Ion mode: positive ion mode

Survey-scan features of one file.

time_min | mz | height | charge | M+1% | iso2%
3.81 | 627.386 | 9.0e3 | 3 | 105 | -
3.81 | 475.044 | 4.5e3 | - | - | -
3.82 | 272.936 | 8.6e3 | - | - | -
3.82 | 204.173 | 5.6e3 | - | - | -
3.82 | 177.951 | 5.5e3 | - | - | -
3.82 | 430.294 | 4.8e3 | - | - | -
3.82 | 279.092 | 9.0e3 | - | - | -
3.82 | 486.052 | 4.5e3 | - | - | -
3.83 | 640.409 | 1.3e4 | 3 | 89 | -
3.83 | 272.933 | 9.0e3 | - | - | -
3.83 | 642.058 | 8.4e3 | 3 | 88 | -
3.83 | 237.002 | 6.1e3 | - | - | -
3.83 | 485.067 | 3.9e3 | - | - | -
3.83 | 844.459 | 3.8e3 | - | - | -
3.84 | 497.308 | 6.2e3 | - | - | -
3.84 | 218.974 | 4.1e3 | - | - | -
3.84 | 256.954 | 3.8e3 | - | - | -
3.84 | 655.080 | 1.1e4 | 3 | 100 | -
3.84 | 656.733 | 7.0e3 | 3 | 100 | -
3.84 | 497.054 | 6.1e3 | 2 | 57 | -
3.84 | 495.820 | 5.2e3 | 2 | 54 | -
3.84 | 496.075 | 4.8e3 | - | - | -
3.85 | 671.413 | 6.1e3 | 3 | 112 | -
3.85 | 506.826 | 4.9e3 | 2 | 66 | -
3.85 | 273.955 | 4.5e3 | - | - | -
3.85 | 669.758 | 1.0e4 | 3 | 93 | -
3.85 | 508.311 | 6.3e3 | - | - | -
3.85 | 177.951 | 5.3e3 | - | - | -
3.85 | 255.010 | 4.2e3 | - | - | -
3.86 | 508.062 | 6.0e3 | 2 | 70 | -
3.86 | 507.075 | 5.2e3 | - | - | -
3.86 | 255.942 | 1.5e4 | - | - | -
3.86 | 684.436 | 8.4e3 | 3 | 108 | -
3.86 | 517.832 | 7.4e3 | 2 | 65 | -
3.86 | 686.081 | 6.0e3 | 3 | 95 | -
3.86 | 61.007 | 6.0e3 | - | - | -
3.87 | 156.040 | 1.2e4 | - | - | -
3.87 | 519.322 | 9.1e3 | - | - | -
3.87 | 519.074 | 7.4e3 | - | - | -
3.87 | 518.081 | 7.2e3 | - | - | -
